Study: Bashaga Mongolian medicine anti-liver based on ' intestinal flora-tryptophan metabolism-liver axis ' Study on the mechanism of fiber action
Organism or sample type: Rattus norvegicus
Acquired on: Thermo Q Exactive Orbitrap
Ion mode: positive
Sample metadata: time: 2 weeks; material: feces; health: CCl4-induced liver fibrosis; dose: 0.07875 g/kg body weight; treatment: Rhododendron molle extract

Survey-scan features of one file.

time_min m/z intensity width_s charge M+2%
5.43 242.2841 8.2e5 11 - -
5.43 456.3461 7.5e5 9 - -
5.43 310.2741 6.5e5 9 - -
5.43 272.2582 5.0e5 6 - -
5.43 688.3747 4.6e5 17 1 -
5.43 403.2842 4.5e5 9 - -
5.43 448.3894 4.1e5 15 - -
5.43 412.2334 4.1e5 25 - -
5.43 693.3291 3.4e5 15 - -
5.43 461.2889 3.3e5 13 - -
5.43 530.3531 2.7e5 43 - -
5.47 431.2770 1.8e6 11 - -
5.47 371.3264 1.6e6 19 1 -
5.47 412.2541 1.3e6 11 - -
5.47 401.2298 6.4e5 11 - -
5.47 277.1798 5.9e5 17 - -
5.47 545.3441 5.7e5 34 - -
5.47 515.3346 5.2e5 36 - -
5.47 518.2786 4.8e5 13 - -
5.47 412.2915 3.8e5 13 - -
5.47 547.3241 3.7e5 26 - -
5.47 194.9753 3.6e5 80 - -
5.47 447.2721 3.4e5 11 - -
5.47 112.9788 3.0e5 54 - -
5.47 313.2159 2.7e5 11 - -
5.47 448.3141 2.5e5 48 - -
5.47 529.3139 2.5e5 13 - -
5.47 116.0153 2.4e5 45 - -
5.47 183.0100 2.3e5 50 - -
5.50 416.3149 1.5e6 11 - -
5.50 102.5360 1.2e6 84 - -
5.50 499.3033 1.2e6 26 1 -
5.50 432.7864 9.4e5 9 2 -
5.50 190.9793 8.8e5 137 - -
5.50 531.2734 8.3e5 11 - -
5.50 393.3087 8.0e5 17 - -
5.50 219.1744 7.8e5 26 - -
5.50 107.0856 7.4e5 13 - -
5.50 529.2730 6.0e5 9 - -
5.50 217.1587 5.8e5 13 - -
5.50 237.1849 5.8e5 9 - -
5.50 243.1743 5.0e5 23 - -
5.50 192.9765 4.6e5 114 - -
5.50 633.3033 4.6e5 15 - -
5.50 463.2668 4.0e5 15 - -
5.50 533.3811 3.5e5 60 - -
5.50 239.1430 3.4e5 11 - -
5.50 191.1430 3.4e5 34 - -
5.50 515.2775 3.3e5 15 - -
5.50 233.1899 3.0e5 19 - -
5.50 143.9969 3.0e5 35 - -
5.54 459.2830 2.3e6 13 1 -
5.54 223.1328 1.6e6 9 - -
5.54 437.3022 1.3e6 17 - -
5.54 324.2016 9.7e5 11 - -
5.54 529.3500 9.1e5 30 - -
5.54 473.2890 6.8e5 9 - -
5.54 533.3447 6.4e5 30 - -
5.54 519.3659 5.7e5 19 - -
5.54 111.5412 5.6e5 62 - -
5.54 329.1575 5.5e5 9 - -
5.54 181.0144 5.1e5 56 - -
5.54 102.0918 3.3e5 95 - -
5.54 213.1638 3.1e5 30 - -
5.54 505.3150 2.8e5 11 - -
5.57 531.3656 9.7e5 45 - -
5.57 514.3220 9.4e5 17 - -
5.57 313.3208 5.4e5 10 - -
5.57 519.2772 5.4e5 8 - -
5.57 428.3247 5.0e5 13 - -
5.57 227.1794 2.0e5 19 - -
5.61 443.2408 2.2e6 10 - -
5.61 332.3154 2.1e6 13 - -
5.61 628.9326 1.5e6 10 2 -
5.61 417.3355 9.5e5 19 - -
5.61 273.1847 8.2e5 10 - -
5.61 109.1014 7.8e5 21 - -
5.61 590.4088 7.4e5 8 - -
5.61 315.2321 7.3e5 15 - -
5.61 447.3466 6.6e5 15 - -
5.61 125.0963 3.6e5 19 - -
5.61 581.9051 3.5e5 15 - -
5.61 561.3396 3.3e5 21 - -
5.61 149.9529 2.4e5 94 - -
5.61 137.0962 1.9e5 32 - -
5.64 105.0703 2.5e6 10 - -
5.64 159.1169 2.4e6 17 - -
5.64 193.1224 2.0e6 10 - -
5.64 297.2573 1.9e6 10 - -
5.64 187.1480 1.9e6 10 - -
5.64 185.1325 1.9e6 10 - -
5.64 600.4323 1.8e6 8 2 -
5.64 488.2457 1.7e6 8 1 84
5.64 209.1535 1.7e6 13 - -
5.64 217.1952 1.7e6 8 - -
5.64 373.1643 1.6e6 8 - -
5.64 472.2743 1.6e6 10 - -
5.64 167.1067 1.6e6 10 - -
5.64 229.1587 1.5e6 19 - -
5.64 211.1479 1.5e6 10 - -
5.64 151.1118 1.5e6 8 - -
5.64 173.1325 1.4e6 10 - -
5.64 487.3039 1.4e6 21 1 -
5.64 169.1223 1.4e6 10 - -
5.64 291.2315 1.3e6 10 - -
5.64 619.4088 1.3e6 8 - -
5.64 131.0857 1.3e6 13 - -
5.64 454.2619 1.3e6 13 - -
5.64 163.1117 1.1e6 10 - -
5.64 805.5277 1.1e6 8 - -
5.64 143.0855 1.1e6 10 - -
5.64 287.2003 1.0e6 19 - -
5.64 326.3052 1.0e6 6 - -
5.64 241.1949 1.0e6 10 - -
5.64 425.3049 9.7e5 103 - -
5.64 443.2775 9.1e5 10 - -
5.64 215.1431 8.6e5 13 - -
5.64 257.1900 8.2e5 8 - -
5.64 157.1013 4.8e5 19 - -
5.64 171.1167 4.4e5 10 - -
5.64 535.3233 4.1e5 19 - -
5.64 117.0701 4.1e5 28 - -
5.64 513.3551 4.0e5 25 - -
5.64 527.3353 3.8e5 41 - -
5.64 543.3288 3.7e5 30 - -
5.64 165.0910 3.2e5 13 - -
5.64 115.0545 2.7e5 15 - -
5.68 599.4142 2.5e6 10 2 -
5.68 107.0860 2.1e6 8 - -
5.68 823.5380 2.0e6 10 - -
5.68 145.1012 2.0e6 10 - -
5.68 497.3238 1.9e6 10 1 -
5.68 204.1827 1.4e6 8 - -
5.68 273.2210 1.3e6 8 - -
5.68 177.1274 1.3e6 13 - -
5.68 394.2621 1.2e6 10 - -
5.68 175.1118 1.1e6 13 - -
5.68 255.2104 1.0e6 12 - -
5.68 357.3474 9.7e5 15 - -
5.68 787.5153 9.6e5 10 1 -
5.68 245.2262 9.4e5 12 - -
5.68 357.4582 9.1e5 13 - -
5.68 205.1587 9.0e5 19 - -
5.68 464.3577 9.0e5 10 - -
5.68 189.1274 8.7e5 21 - -
5.68 431.2466 8.0e5 10 - -
5.68 153.0910 7.9e5 15 - -
5.68 517.3499 7.7e5 17 - -
5.68 528.3658 7.6e5 15 - -
5.68 223.1692 7.5e5 25 - -
5.68 467.3148 7.1e5 34 - -
5.68 403.2470 7.0e5 23 - -
5.68 457.2954 6.4e5 19 - -
5.68 485.2883 6.3e5 19 - -
5.68 620.3176 5.0e5 13 - -
5.68 123.1171 4.7e5 19 - -
5.68 533.3080 3.3e5 15 - -
5.68 615.3147 3.1e5 23 - -
5.68 155.1066 3.1e5 10 - -
5.71 125.9864 2.5e6 71 - -
5.71 437.3382 9.3e5 10 - -
5.71 398.3054 8.3e5 17 - -
5.71 495.3081 7.2e5 15 - -
5.71 405.7705 6.7e5 8 - -
5.71 513.3188 6.3e5 25 - -
5.71 824.0390 6.0e5 15 - -
5.71 455.2780 4.0e5 21 - -
5.71 489.2823 3.3e5 21 - -
5.75 447.3199 2.4e6 6 - -
5.75 158.1540 1.9e6 6 - -
5.75 464.3368 1.2e6 6 - -
5.75 399.3260 1.0e6 25 - -
5.75 445.3309 8.8e5 23 - -
5.75 293.2106 8.5e5 17 - -
5.75 151.0353 8.0e5 38 - -
5.75 387.2893 6.8e5 13 - -
5.75 381.3151 6.5e5 17 - -
5.75 311.2212 6.1e5 19 - -
5.75 154.0050 5.7e5 90 - -
5.75 162.0549 5.2e5 21 - -
5.75 445.2945 4.4e5 29 - -
5.78 407.3270 2.6e6 8 1 -
5.78 335.2578 2.4e6 8 - -
5.78 177.1637 2.3e6 13 - -
5.78 315.1676 6.8e5 8 - -
5.78 659.2764 5.8e5 8 - -
5.78 279.1589 5.7e5 13 - -
5.78 655.2789 4.4e5 8 - -
5.78 405.2631 3.6e5 15 - -
5.78 496.3632 3.2e5 11 - -
5.82 443.3517 2.4e6 11 1 -
5.82 651.2832 2.3e6 8 1 45
5.82 305.1855 2.2e6 13 1 -
5.82 432.3102 2.2e6 8 1 -
5.82 593.3323 9.1e5 13 1 -
5.82 503.3364 9.0e5 13 - -
5.82 263.2004 6.4e5 30 - -
5.82 120.0811 5.4e5 9 - -
5.82 658.3268 5.2e5 11 - -
5.82 751.3712 4.7e5 13 - -
5.82 171.0345 3.7e5 45 - -
5.82 467.3383 3.6e5 17 - -
5.82 121.0888 3.4e5 8 - -
5.82 603.3655 2.8e5 26 - -
5.82 407.2938 2.5e5 9 - -
5.85 506.3838 2.2e6 9 1 -
5.85 330.3000 1.7e6 11 - -
5.85 225.1483 1.3e6 9 - -
5.85 239.1429 8.5e5 9 - -
5.85 746.4154 6.4e5 15 - -
5.85 111.5217 3.6e5 15 - -
5.85 303.2320 2.4e5 15 - -
5.85 199.1805 2.3e5 60 - -
5.85 454.3395 2.2e5 17 - -
5.85 245.1535 2.1e5 15 - -
5.85 298.2742 2.0e5 8 - -
5.89 504.3472 2.4e6 13 1 -
5.89 540.3681 2.1e6 9 - -
5.89 558.3847 1.9e6 11 - -
5.89 380.3268 1.3e6 9 - -
5.89 317.6796 5.0e5 11 - -
5.89 265.1510 4.8e5 13 - -
5.89 422.3099 4.8e5 13 - -
5.89 130.0081 3.9e5 80 - -
5.89 563.3380 3.7e5 11 - -
5.89 401.3401 3.1e5 28 - -
5.89 171.9929 3.1e5 41 - -
5.89 225.0294 2.5e5 26 - -
5.92 413.2659 1.8e6 9 - -
5.92 448.3243 1.3e6 13 - -
5.92 258.2791 1.0e6 11 - -
5.92 327.2682 9.7e5 9 - -
5.92 276.6591 9.2e5 13 2 -
5.92 466.3349 9.0e5 19 - -
5.92 309.2059 4.2e5 11 - -
5.92 200.2274 3.4e5 9 - -
5.92 385.2737 3.0e5 32 - -
5.92 115.0159 3.0e5 82 - -
5.92 423.2891 2.9e5 13 - -
5.92 460.3499 2.6e5 19 - -
5.92 427.3568 2.6e5 21 - -
5.92 309.2575 2.3e5 9 - -
5.92 313.2733 2.0e5 19 - -
5.96 483.3100 1.9e6 11 1 -
5.96 443.2882 1.8e6 11 1 -
5.96 351.3368 1.1e6 6 - -
5.96 410.2578 1.1e6 6 2 -
5.96 277.1796 1.0e6 8 - -
5.96 235.6324 9.8e5 11 - -
5.96 331.6773 6.7e5 9 - -
5.96 438.3083 3.8e5 11 - -
5.96 345.2785 3.2e5 9 - -
5.96 319.2266 3.0e5 23 - -
5.96 416.3367 2.4e5 11 - -
5.96 343.2629 2.2e5 15 - -
5.96 230.1464 2.0e5 11 - -
5.96 121.9581 2.0e5 26 - -
5.96 349.2371 2.0e5 8 - -
5.99 556.3630 2.3e6 9 1 -
5.99 396.3106 1.8e6 6 - -
5.99 284.3309 1.6e6 17 1 -
5.99 244.6378 1.4e6 15 2 -
5.99 356.2945 1.2e6 6 - -
5.99 414.2979 9.4e5 8 - -
5.99 470.2593 8.6e5 11 - -
5.99 475.2514 7.8e5 11 - -
5.99 264.1320 3.1e5 8 - -
5.99 263.1642 2.4e5 17 - -
6.03 538.3532 8.3e5 13 1 -
6.03 316.3207 7.9e5 13 - -
6.03 107.0860 7.7e5 21 - -
6.03 411.2502 4.7e5 17 - -
6.03 247.1405 4.3e5 13 - -
6.03 132.0809 4.2e5 15 - -
6.03 302.1856 2.7e5 13 - -
6.03 399.2134 2.6e5 26 - -
6.06 337.2517 1.7e6 13 1 -
6.06 226.1226 1.7e6 9 - -
6.06 439.3562 9.0e5 21 1 -
6.06 369.3473 7.0e5 9 - -
6.06 390.2718 6.6e5 11 - -
6.06 172.1696 4.4e5 13 - -
6.06 388.3055 4.3e5 17 - -
6.06 660.4522 3.0e5 11 - -
6.06 196.0169 2.6e5 80 - -
6.06 498.3259 2.6e5 21 - -
6.06 432.3191 2.6e5 37 - -
6.06 153.9933 2.5e5 19 - -
6.06 333.2058 2.5e5 13 - -
6.06 220.1543 2.1e5 21 - -
6.06 158.0030 2.0e5 21 - -
6.10 487.3415 2.5e6 11 - -
6.10 469.3312 1.9e6 11 - -
6.10 356.2792 1.8e6 9 - -
6.10 314.3051 1.7e6 13 - -
6.10 582.3422 1.6e6 9 - -
6.10 572.3638 1.5e6 13 1 -
6.10 261.2211 1.0e6 11 - -
6.10 470.3335 9.8e5 11 - -
6.10 266.2842 8.5e5 9 - -
6.10 156.1204 8.3e5 84 - -
6.10 451.3202 7.0e5 11 - -
6.10 111.5220 5.3e5 13 - -
6.10 254.2843 5.2e5 9 - -
6.10 520.3063 4.3e5 9 - -
6.10 110.5221 3.8e5 58 - -
6.10 240.2685 3.6e5 15 - -
6.10 317.2097 3.5e5 21 - -
6.10 194.9752 2.8e5 84 - -
6.10 162.9845 2.7e5 82 - -
6.10 456.3549 2.4e5 13 - -
6.10 172.9564 2.1e5 23 - -
6.10 143.9969 2.1e5 86 - -
6.14 421.3077 2.1e6 17 - -
6.14 268.2635 2.1e6 11 - -
6.14 406.3427 1.5e6 9 - -
6.14 403.2955 1.4e6 9 1 -
6.14 272.2946 1.2e6 15 - -
6.14 329.2473 7.4e5 9 - -
6.14 385.2373 6.7e5 9 - -
6.14 577.3186 6.0e5 11 - -
6.14 112.9788 3.6e5 86 - -
6.14 461.3625 3.2e5 21 - -
6.14 554.4314 3.1e5 13 - -
6.14 152.9950 3.1e5 84 - -
6.14 120.0258 2.5e5 67 - -
6.14 169.1224 2.3e5 11 - -
6.14 102.5329 2.1e5 28 - -
6.14 427.2838 2.0e5 19 - -
6.14 305.2096 2.0e5 21 - -
6.17 243.2107 2.2e6 13 1 -
6.17 397.3101 1.2e6 17 - -
6.17 229.1951 1.1e6 15 - -
6.17 513.3000 9.8e5 15 - -
6.17 382.2435 9.7e5 15 - -
6.17 492.3534 8.6e5 9 - -
6.17 195.1381 8.5e5 15 - -
6.17 415.2824 8.0e5 11 - -
6.17 387.2894 6.2e5 21 - -
6.17 181.1223 5.5e5 19 - -
6.17 531.3291 5.2e5 24 - -
6.17 227.6350 4.9e5 13 - -
6.17 513.3190 4.6e5 13 - -
6.17 369.2785 4.0e5 19 - -
6.17 103.5080 3.9e5 84 - -
6.17 200.2277 3.8e5 26 - -
6.17 387.1983 3.5e5 9 - -
6.17 343.2981 3.5e5 19 - -
6.17 472.2733 3.4e5 17 - -
6.17 489.3567 3.3e5 41 - -
6.17 453.2996 3.0e5 26 - -
6.17 430.4040 2.9e5 9 - -
6.17 201.9927 2.9e5 84 - -
6.17 285.2901 2.7e5 65 - -
6.17 167.1067 2.6e5 17 - -
6.17 303.2319 2.4e5 26 - -
6.21 415.3205 2.4e6 15 1 -
6.21 484.2753 2.2e6 11 - -
6.21 311.6982 2.2e6 11 2 -
6.21 441.3721 1.5e6 11 - -
6.21 304.2997 1.3e6 9 - -
6.21 423.3621 9.1e5 11 - -
6.21 317.2476 9.0e5 13 - -
6.21 310.6905 7.9e5 11 - -
6.21 489.2305 7.4e5 9 - -
6.21 193.1588 6.9e5 15 - -
6.21 231.1744 6.7e5 13 - -
6.21 265.1798 4.6e5 9 - -
6.21 263.0815 3.8e5 11 - -
6.21 205.0860 3.7e5 84 - -
6.21 285.2423 3.5e5 19 - -
6.21 233.1900 2.9e5 9 - -
6.21 241.1951 2.2e5 17 - -
6.21 647.3239 2.2e5 13 - -
6.21 442.3021 2.2e5 69 - -
6.24 459.3473 2.4e6 9 - -
6.24 189.1638 2.3e6 13 - -
6.24 175.1482 1.9e6 15 - -
6.24 333.1671 1.8e6 6 - -
6.24 475.3404 1.5e6 13 1 -
6.24 147.1169 1.3e6 15 - -
6.24 237.1121 1.2e6 6 - -
6.24 524.3713 1.2e6 9 - -
6.24 426.4052 1.2e6 11 - -
6.24 261.1848 1.1e6 15 1 -
6.24 201.1638 1.1e6 15 - -
6.24 405.3149 1.0e6 11 - -
6.24 249.1848 1.0e6 13 - -
6.24 203.1795 9.6e5 15 - -
6.24 149.1326 9.3e5 15 - -
6.24 245.1535 9.3e5 6 - -
6.24 133.1013 9.2e5 17 - -
6.24 255.1226 9.2e5 9 - -
6.24 317.2685 8.4e5 11 - -
6.24 716.3695 8.3e5 11 1 -
6.24 369.2613 8.3e5 15 - -
6.24 209.1173 7.8e5 9 - -
6.24 411.3257 7.6e5 17 - -
6.24 187.1482 7.3e5 17 - -
6.24 471.3105 6.5e5 15 1 -
